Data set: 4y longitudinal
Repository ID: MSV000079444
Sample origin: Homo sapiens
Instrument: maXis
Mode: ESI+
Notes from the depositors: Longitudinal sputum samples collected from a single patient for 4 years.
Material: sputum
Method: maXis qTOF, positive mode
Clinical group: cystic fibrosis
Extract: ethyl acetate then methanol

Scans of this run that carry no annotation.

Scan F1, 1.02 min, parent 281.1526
136.0761 100
119.0508 60
245.8943 37
137.0790 31
129.1018 29
141.9836 29
190.0219 25
91.0552 25
231.9606 24
278.9101 20
121.0372 19
198.9173 19
228.9273 19
164.0701 18

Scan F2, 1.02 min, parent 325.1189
174.0532 100
175.0552 59
218.8978 33
260.9195 29
150.0464 22
321.3971 22
256.9022 21
134.0582 21
211.0285 21
220.9727 21
297.8919 21
236.0186 20
242.9233 20
225.1220 20

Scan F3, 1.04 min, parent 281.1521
136.0780 100
137.0798 36
119.0497 23
194.9125 23
230.9297 21
263.9059 18
237.8860 17
224.9279 14
250.9543 14
270.9276 14
222.9504 13
224.0364 13
92.0632 13
176.8997 13

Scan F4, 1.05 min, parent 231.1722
168.9243 100
171.1007 84
178.9276 82
200.9519 73
110.0612 70
177.9070 68
106.9619 63
146.9156 63
166.9608 62
205.0492 62
176.9429 60
183.9109 57
88.9536 56
110.9776 56

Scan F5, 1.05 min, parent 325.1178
174.0533 100
227.8806 39
260.9098 33
219.9208 26
242.9233 26
230.9281 25
164.1211 24
172.0679 24
129.1040 24
245.9040 24
297.9229 24
244.9131 24
241.1713 23
240.1489 23

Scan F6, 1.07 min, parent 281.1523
136.0772 100
119.0498 40
147.1159 32
240.9174 22
216.9529 22
101.9503 19
184.0189 19
229.9070 19
166.9222 19
221.9264 19
263.8983 18
193.9135 17
234.8948 17
237.0287 17

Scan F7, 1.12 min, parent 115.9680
97.9886 100
111.1034 40
100.0124 21
110.9713 19

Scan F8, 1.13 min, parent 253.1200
166.0892 100
120.0815 75
236.9501 71
239.9392 69
216.9350 57
234.9500 54
235.9422 44
183.9151 42
213.9235 38
230.9325 38
153.9550 30
219.0804 29
155.9767 27
191.9437 26

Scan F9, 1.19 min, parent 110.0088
97.9906 100
70.0743 11

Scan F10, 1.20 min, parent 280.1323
200.0719 100
120.0800 87
157.0622 72
175.0911 69
152.9522 63
182.0619 60
144.0824 58
263.9104 53
111.0929 52
220.9165 52
203.9138 51
173.9317 49
269.9199 48
260.1485 48

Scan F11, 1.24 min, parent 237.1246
120.0806 100
200.9272 43
200.9467 31
215.0341 22
132.0792 19
218.9353 18
166.9582 17
192.9171 17
121.0844 17
170.9609 17
129.0434 17
164.9278 16
139.0371 16
107.0483 15

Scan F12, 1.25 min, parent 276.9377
152.9525 100
136.0815 88
180.9492 85
212.9176 72
200.9276 71
116.9329 56
119.0507 53
275.1009 51
135.9474 51
170.9688 49
128.0235 47
252.1822 47
164.9574 47
198.9549 46

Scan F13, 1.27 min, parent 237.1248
120.0803 100
218.9336 69
129.1027 68
200.9224 67
203.9344 65
198.9305 63
191.9398 56
234.9344 52
165.9004 45
209.9601 45
234.9628 34
164.9227 34
112.0052 33
180.9567 33

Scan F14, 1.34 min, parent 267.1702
120.0811 100
129.1048 75
166.0860 63
234.1480 55
134.9438 54
173.1303 45
198.9610 41
230.9346 41
130.0889 36
216.1358 36
147.1141 35
185.1654 33
228.9243 28
234.0385 24

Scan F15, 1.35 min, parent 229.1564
195.9113 100
194.9133 83
152.9541 73
151.0574 64
164.9219 64
195.0904 61
212.9090 54
97.9926 53
133.9245 53
192.9558 53
146.9156 52
181.0826 52
182.9341 51
116.0686 50

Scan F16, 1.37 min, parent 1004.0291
943.9991 100
945.0023 27
107.9687 19
470.3869 19
721.1278 18
814.2365 18
829.8654 18
188.0717 17
757.4400 15
849.7511 15
872.0337 14
698.4246 14
706.2464 13
698.8297 12

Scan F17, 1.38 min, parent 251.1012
234.9463 100
216.9317 86
198.9237 59
212.9214 49
175.9823 44
210.9706 43
111.0719 41
239.9392 41
155.1228 38
136.0379 38
211.9720 38
234.8917 37
110.0707 37
148.9247 37

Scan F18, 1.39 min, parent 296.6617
270.9168 100
278.9070 92
130.0877 85
185.9055 68
221.9299 67
198.9285 66
276.8764 66
276.1748 63
174.1391 61
235.7466 61
241.9348 61
130.1059 61
156.0761 61
248.9532 61

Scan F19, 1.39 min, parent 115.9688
106.9639 100
110.9776 94

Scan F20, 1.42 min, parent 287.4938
244.9219 100
97.9926 76
261.0575 72
247.1039 71
120.0146 66
230.9341 65
127.0890 61
237.8076 60
250.9184 59
243.0770 58
214.8853 56
246.8349 55
111.0920 54
120.0800 54

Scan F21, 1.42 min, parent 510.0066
370.8845 100
388.8990 92
342.9362 56
399.3209 56
428.8387 56
352.1597 54
431.8781 54
480.8163 51
444.8156 50
438.8336 50
338.3155 49
374.0312 49
389.9157 49
419.8244 49

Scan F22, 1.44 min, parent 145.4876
133.9792 100
142.9857 97
106.0069 65
97.9570 56
124.9744 55
88.9517 52
106.9640 45
116.9345 38
117.0578 33
104.0076 28
107.9645 28
115.9734 28
98.9623 27
111.9631 27

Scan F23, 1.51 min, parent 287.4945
262.9293 100
199.1026 82
243.0397 79
264.9136 71
175.1122 67
228.0609 61
223.0128 58
263.9145 58
268.8975 57
95.0849 56
274.9194 56
226.9128 55
252.9350 55
224.0632 54

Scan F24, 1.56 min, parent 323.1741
113.0703 100
98.9761 99
260.9066 66
264.9080 66
242.9016 64
149.0588 63
172.1096 62
290.9428 61
251.9073 60
267.9160 59
278.9434 59
299.9048 59
189.0446 58
198.9566 58

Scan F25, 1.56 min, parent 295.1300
120.0815 100
269.8992 37
233.9060 32
134.9422 29
278.9183 28
260.9106 26
130.0936 23
268.0985 21
117.9977 19
206.8887 19
176.8997 19
254.9298 18
269.9232 17
235.9850 17

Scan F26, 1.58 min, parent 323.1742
113.0715 100
166.0849 64
290.9394 48
167.9240 48
120.0793 47
237.8659 45
299.9068 44
233.9015 43
260.9209 43
162.9360 42
194.9125 42
197.9221 41
147.1159 40
257.8840 40

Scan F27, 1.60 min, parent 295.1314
120.0810 100
166.0933 22
260.8977 19
121.0827 17
134.9445 17
269.9233 16
140.9237 14
228.9544 14
185.9070 14
278.9113 14
260.9240 13
121.9959 13
217.0907 13
178.8932 13

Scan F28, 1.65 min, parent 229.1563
158.9725 100
200.9480 87
194.9135 60
212.9254 56
164.9917 55
155.9226 55
184.9353 55
191.9445 52
97.9729 50
178.9141 48
116.9376 47
146.9132 46
164.9278 45
116.0690 43

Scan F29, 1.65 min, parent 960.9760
338.2789 100
195.1015 99
791.1080 84
101.0080 69
684.2230 68
546.2411 61
784.5834 60
675.7379 57
866.9926 45
796.7606 44
737.7365 41
878.6048 41
782.8506 37
461.6868 20

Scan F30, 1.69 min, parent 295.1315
120.0807 100
269.9147 26
101.9463 22
200.9152 21
121.0886 19
240.9082 18
211.0361 17
216.8960 17
236.8877 17
130.0968 16
197.0606 16
110.0716 16
186.0900 16
201.9462 16

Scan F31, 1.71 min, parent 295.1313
120.0801 100
134.9438 70
260.8927 67
215.8872 63
273.9204 52
260.9219 50
182.0185 48
185.9090 48
258.9141 48
270.9181 47
138.9362 45
159.9261 45
160.9874 45
173.0797 45

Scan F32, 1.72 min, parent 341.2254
110.0727 100
269.9237 77
294.9232 63
230.9402 50
224.8921 48
314.9469 47
338.9235 44
226.9106 44
233.9076 43
332.7231 43
244.1750 42
102.0568 41
297.8988 41
235.1441 40

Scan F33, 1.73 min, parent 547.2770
101.0700 100
173.1294 58
329.1532 52
449.8542 42
295.1195 39
201.1212 38
427.3694 37
371.2055 35
379.8425 35
454.8192 35
420.1303 33
254.1455 32
341.2467 32
147.1111 31

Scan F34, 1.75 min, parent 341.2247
110.0715 100
280.1746 75
280.8796 64
263.8854 61
254.8694 57
253.9584 54
173.1268 52
284.6965 51
286.2097 51
181.0719 50
269.9265 50
308.6635 50
332.7088 50
290.9006 49

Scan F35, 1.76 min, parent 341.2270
110.0710 100
230.9402 53
263.1856 35
313.2116 35
289.9117 32
291.8895 32
280.1746 28
323.9353 26
262.8616 26
300.8948 26
198.1741 25
299.9944 25
309.1416 25
188.9297 24

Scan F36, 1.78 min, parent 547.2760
212.1105 100
329.1818 87
347.1543 79
101.0860 74
173.1300 74
175.1490 73
399.9814 70
438.3126 68
415.6591 67
101.0686 65
397.9619 62
347.1803 61
430.8530 58
146.0870 56

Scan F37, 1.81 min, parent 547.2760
329.1513 100
201.1247 94
173.1298 89
240.0995 68
381.3451 58
447.8850 55
202.1527 53
380.2460 51
395.4837 51
412.3103 50
84.0434 50
214.9816 50
198.0845 48
202.1287 48

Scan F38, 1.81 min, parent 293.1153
224.8970 100
252.9043 92
234.9558 81
134.9434 78
233.9026 66
153.9581 62
230.9357 62
182.0023 58
230.8918 56
260.9127 56
234.8917 54
272.1020 54
286.0716 54
207.0576 54

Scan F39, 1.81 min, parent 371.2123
354.8850 100
329.8907 93
169.1253 60
221.0911 48
110.0716 46
274.9315 46
331.3744 44
359.1934 42
311.9098 42
252.8717 41
259.1640 41
128.0753 40
252.9128 40
336.1337 40

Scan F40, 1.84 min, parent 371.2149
354.8892 100
318.1372 48
329.6882 47
281.1782 47
303.9369 47
336.8767 45
263.8757 43
155.0856 42
272.1547 42
210.1164 41
195.0793 40
368.8455 39
289.9998 39
311.1685 39

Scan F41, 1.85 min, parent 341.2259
110.0722 100
276.1706 61
291.9043 47
299.9068 41
280.1626 37
319.7224 34
263.1808 34
274.2165 33
228.8731 31
321.3757 29
311.2247 26
274.8534 26
273.9171 25
254.1709 25

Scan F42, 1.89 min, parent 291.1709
129.1022 100
233.8923 83
215.8959 70
236.9551 67
251.9137 60
269.9235 56
260.9160 55
276.9228 54
254.9171 53
101.9523 52
136.0077 52
153.0772 52
231.9211 52
238.9490 52

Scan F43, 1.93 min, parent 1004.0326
943.9994 100
799.7294 23
824.7192 21
944.9924 21
944.8903 20
943.8557 16
949.1274 15
899.2597 14
891.6665 12
949.6916 12
957.6876 12
949.3972 11
945.0150 11
947.2767 11

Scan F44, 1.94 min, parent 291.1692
269.9221 100
134.9436 92
232.9308 85
221.9353 77
281.9241 76
129.1001 73
241.9503 71
241.8760 66
203.9194 63
152.9442 62
239.9145 60
226.9412 60
260.9870 60
152.0619 58

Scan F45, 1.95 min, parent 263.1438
220.9106 100
234.9576 82
182.9853 60
236.9561 60
133.9775 58
234.9209 58
218.9382 54
101.9543 53
175.9665 53
198.9334 53
116.9458 51
140.9846 49
183.9811 49
219.9237 49

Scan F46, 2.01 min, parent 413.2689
370.8884 100
316.8551 52
354.8853 38
292.9071 33
368.8937 31
346.8726 30
366.8721 30
185.1302 29
377.8669 28
280.9113 27
267.8477 27
327.8896 26
332.8647 25
333.8534 25

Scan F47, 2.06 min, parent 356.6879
230.9304 100
312.8818 59
147.0749 47
269.9101 40
284.1461 36
155.0940 35
275.9268 35
212.9246 34
263.8790 34
299.9098 34
110.0695 33
256.9356 33
303.2573 33
165.9748 33

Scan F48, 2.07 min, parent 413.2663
370.8803 100
290.8987 86
274.8947 62
368.8881 57
314.8667 50
334.8634 44
317.8517 42
379.3385 41
230.9372 38
332.6508 38
304.8918 37
107.0875 37
316.8569 37
321.8719 37

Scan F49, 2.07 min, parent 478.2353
165.1018 100
120.0775 60
203.1032 38
332.8142 37
380.1762 37
324.9068 36
378.1881 34
313.3737 34
276.1351 33
314.3433 33
392.8596 33
240.1026 33
305.8552 31
397.3627 30

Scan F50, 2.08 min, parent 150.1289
134.0968 100
135.1049 79
134.9449 58
120.0815 33
106.0663 24
122.0245 23
108.9740 22
120.9452 21
117.0548 20
116.9351 19
94.0688 18
121.0831 18
93.0696 18
136.1076 18

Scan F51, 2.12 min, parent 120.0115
100.9580 100
116.9306 100
106.0660 95

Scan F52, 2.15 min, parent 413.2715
352.8766 100
370.8929 77
368.8847 47
230.9251 42
274.8906 41
326.8584 41
374.8939 38
287.8618 38
292.9178 37
317.9207 37
272.9463 36
307.9227 36
375.8772 36
295.3281 35

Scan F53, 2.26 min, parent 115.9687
97.9591 100
110.9797 89
97.9906 46
102.0568 9

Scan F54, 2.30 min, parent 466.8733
352.8757 100
388.8992 92
368.8917 83
316.8492 71
334.8599 68
371.8886 64
413.1958 62
330.2775 59
278.0665 56
328.9298 55
320.8819 53
382.2979 52
396.8392 52
197.1696 51

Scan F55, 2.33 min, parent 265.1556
120.0798 100
180.9475 62
246.9299 54
184.9028 53
200.9519 52
243.9356 48
163.9325 48
198.9313 48
240.9391 46
124.0421 44
226.9532 44
231.9282 44
170.1389 43
152.0766 42

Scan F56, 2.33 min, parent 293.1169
269.9252 100
134.9410 81
233.9106 78
136.0751 59
115.9678 57
133.9545 56
194.9042 55
248.9470 53
260.9086 53
142.9813 50
246.9037 50
259.8757 50
213.0484 47
239.9546 47

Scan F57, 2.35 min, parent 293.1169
136.0773 100
239.9330 50
255.8967 40
152.9557 37
233.8954 31
260.9204 28
221.9353 27
261.8300 26
123.0480 26
182.0185 26
182.0775 25
241.9250 25
211.0632 25
223.9232 25

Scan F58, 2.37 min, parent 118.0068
115.9743 100
112.9910 71
98.0004 54

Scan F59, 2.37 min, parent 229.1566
200.9468 100
173.9306 44
97.9926 39
212.9210 38
195.9141 37
194.9060 33
140.9602 27
193.1521 26
194.9764 25
114.9222 23
147.1207 23
126.9651 21
118.9685 21
146.9639 21

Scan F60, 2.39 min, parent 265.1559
120.0801 100
134.9483 43
230.9311 35
236.9514 30
163.0190 30
250.0849 23
234.9650 22
204.0473 21
171.9087 20
153.0550 19
197.8997 19
162.9388 19
242.9202 19
245.9415 19

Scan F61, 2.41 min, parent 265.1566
120.0813 100
121.0827 39
218.9655 19
194.9083 19
103.0587 18
205.1148 17
236.8990 17
134.9427 16
257.9703 16
265.1575 15
93.0677 15
184.0783 15
218.9361 15
116.9303 15

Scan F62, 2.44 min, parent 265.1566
120.0816 100
121.0856 29
103.0535 23
200.9267 16
239.9330 16
212.9187 14
213.9353 11
134.9435 10
147.9112 10
135.0208 10
138.0018 9
159.1192 9
162.9353 9
139.9279 9

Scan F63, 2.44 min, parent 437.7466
155.0843 100
127.0869 80
136.0751 78
296.9207 71
324.8602 66
341.8808 64
300.8948 61
354.8839 61
348.8733 59
299.1780 58
156.0877 57
366.8645 54
302.8831 53
345.2325 53

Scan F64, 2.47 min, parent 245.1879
212.9206 100
134.9422 81
203.9109 47
146.0316 46
152.9295 45
103.0565 44
165.0505 43
230.9270 43
118.0604 41
136.0751 40
139.0793 40
175.0095 40
194.9148 39
239.9410 38

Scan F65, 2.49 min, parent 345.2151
187.1432 100
248.1625 83
269.9210 77
270.8886 66
275.9086 65
227.0582 64
261.9138 61
230.9326 60
261.1060 58
143.1163 57
213.0862 56
259.9207 56
285.0813 56
322.8974 55

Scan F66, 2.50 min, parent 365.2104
171.0773 100
227.1083 87
244.1671 87
129.1024 86
104.0519 73
305.8623 70
307.3781 66
257.7722 62
278.8669 61
301.9417 61
251.9200 60
237.0532 57
293.1603 57
302.9039 57

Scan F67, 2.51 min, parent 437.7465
155.0824 100
127.0885 83
129.1025 66
361.2141 38
360.7065 37
195.1150 35
252.1371 31
347.1358 29
352.0439 29
283.1786 29
172.1018 27
357.1906 27
323.1979 27
272.9233 25

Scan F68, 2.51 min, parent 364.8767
226.1544 100
244.1662 79
298.9044 61
227.0994 59
281.9830 52
242.1609 50
303.3682 50
312.8912 48
156.0761 46
323.2086 45
283.7135 44
270.9181 44
354.2093 44
239.1230 42

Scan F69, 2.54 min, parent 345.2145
129.1010 100
187.1435 99
229.1231 80
264.9178 75
254.8694 74
292.1389 74
282.9028 63
295.1777 62
320.0784 62
247.9211 60
198.8078 57
263.8896 57
331.8890 57
332.4077 57

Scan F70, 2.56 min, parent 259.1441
236.9454 100
200.9275 90
212.9206 87
132.0796 81
124.9744 69
172.9661 69
130.0847 66
218.9392 63
254.9622 60
195.9113 59
216.9301 59
159.0924 55
194.9764 51
106.9639 44

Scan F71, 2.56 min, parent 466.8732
370.8852 100
388.8985 81
299.8979 78
416.1381 70
449.1709 69
268.0822 67
352.8755 58
367.1199 57
375.9235 57
155.0460 56
291.9077 56
351.3945 55
324.8638 54
329.8979 54

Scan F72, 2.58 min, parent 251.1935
129.1042 100
234.9436 83
200.9434 46
216.9299 38
243.1719 38
198.9250 37
227.1241 34
209.9342 32
187.9299 30
111.0594 29
171.0382 29
244.8970 29
231.9375 29
105.0705 28

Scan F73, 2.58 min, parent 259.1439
132.0818 100
170.0616 65
159.0938 57
236.9474 43
218.9421 37
257.0943 32
244.1681 29
157.0982 27
156.0813 24
214.9291 24
117.0570 23
142.9861 23
238.9568 23
144.0821 23

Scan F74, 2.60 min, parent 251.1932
129.1034 100
234.9436 32
130.1049 20
130.0886 20
147.1148 18
225.1594 18
168.9273 18
198.1733 16
185.9299 16
197.1686 15
230.9457 15
203.9393 14
162.9351 14
195.1516 14

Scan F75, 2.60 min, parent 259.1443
159.0925 100
170.0613 81
132.0820 76
236.9465 61
147.1104 45
144.0796 43
244.1660 42
130.0639 39
115.0560 31
129.1042 28
185.0968 26
157.0960 26
158.0837 22
133.9808 22

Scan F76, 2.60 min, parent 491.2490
173.0909 100
230.1109 99
243.1323 78
409.7160 69
382.2162 64
174.0987 59
214.1322 56
388.9064 54
145.0979 53
231.1158 51
318.6557 49
119.0828 49
130.0900 49
482.1702 49

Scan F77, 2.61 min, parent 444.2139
129.1033 100
263.1036 63
260.9195 49
300.8499 48
383.1623 44
311.8817 42
335.8783 42
336.8857 42
109.8859 41
230.1213 41
306.9003 40
309.2022 40
304.9370 40
342.8478 40

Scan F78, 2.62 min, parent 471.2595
215.1400 100
186.0883 40
129.0662 25
169.0989 18
229.1325 17
212.1024 17
131.0982 16
294.9042 16
356.7158 15
388.1414 15
326.1877 15
172.0157 14
246.1756 14
453.0510 14

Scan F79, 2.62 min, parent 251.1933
129.1028 100
234.9471 50
200.9462 35
130.0870 34
197.1646 31
216.9342 24
147.1099 24
243.1677 24
230.9268 24
194.9062 23
155.9220 23
213.1045 18
191.9404 18
209.9543 17

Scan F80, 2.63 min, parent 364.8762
244.1674 100
227.1043 66
131.0793 61
199.1077 50
297.1950 50
129.1023 45
146.9977 44
169.0995 44
325.1938 44
130.0892 41
305.8625 34
120.0839 30
213.0426 30
227.9557 30

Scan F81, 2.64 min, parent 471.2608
215.1417 100
186.0886 45
256.1324 33
316.1525 32
292.1389 26
354.1681 25
454.3439 25
151.0941 24
425.2367 24
291.2076 23
435.1351 23
197.1289 23
378.3623 23
185.0544 23

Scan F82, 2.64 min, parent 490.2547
230.1138 100
129.1026 65
359.1588 44
341.1511 43
119.0840 39
195.0763 33
418.3862 32
243.1361 31
244.1629 31
346.1650 28
297.1711 27
450.2510 27
323.2122 27
389.8843 26

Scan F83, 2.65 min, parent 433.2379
233.1494 100
173.0943 93
129.1017 91
265.1245 69
201.1263 60
394.2229 45
270.1783 44
110.0689 44
234.1444 42
302.1336 42
312.9104 42
132.1021 39
147.1160 39
356.2307 37

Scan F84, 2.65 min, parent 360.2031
129.1020 100
244.1677 65
213.0902 42
185.0951 32
159.0790 31
226.1617 28
141.1015 25
145.0992 22
320.8999 22
130.0874 21
338.9146 20
240.1366 20
254.1571 18
292.9150 17

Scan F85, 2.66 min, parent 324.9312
129.1029 100
147.1132 75
110.0750 32
120.0807 32
263.0972 27
282.0499 27
240.8927 27
257.1048 27
148.0371 26
187.1095 26
259.9078 26
164.0523 25
251.9112 25
252.9092 25

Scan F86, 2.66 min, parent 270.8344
110.0695 100
202.9117 96
193.0996 92
144.9874 91
155.1203 91
129.1067 90
158.9350 85
200.9519 82
105.0684 81
118.0015 77
127.0929 77
185.1086 74
230.9297 74
191.9434 72

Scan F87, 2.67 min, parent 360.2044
244.1683 100
213.0897 62
129.1028 61
185.0923 57
186.0955 28
226.1575 26
302.8985 23
320.9022 23
290.9020 23
338.9058 22
256.1297 20
200.1415 20
207.1325 20
194.1314 19

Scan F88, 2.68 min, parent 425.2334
110.0716 100
278.1595 92
370.7002 80
111.0741 74
129.1042 72
342.8478 69
365.2538 66
244.1248 61
304.0827 61
341.1881 59
285.1064 58
266.1436 57
361.8613 57
382.8507 57

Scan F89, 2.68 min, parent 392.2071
338.1487 100
110.0710 91
149.0235 78
307.1659 69
141.1028 55
216.1007 52
133.0607 45
216.1416 45
267.1543 45
295.1039 43
312.9080 41
247.1026 40
321.7005 39
302.8762 39

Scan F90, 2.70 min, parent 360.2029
129.1014 100
338.9198 81
141.1066 80
130.1050 78
321.1653 68
290.8973 68
143.1184 64
213.0920 63
212.9177 61
286.1457 61
147.1183 61
292.1321 57
225.0354 57
310.0602 56

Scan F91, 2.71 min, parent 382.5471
244.1665 100
155.0810 99
173.0939 88
325.1882 70
147.1130 50
211.1453 45
183.1504 44
285.1780 44
358.2115 44
129.1030 40
183.0771 39
136.0734 35
102.0565 31
326.1997 29
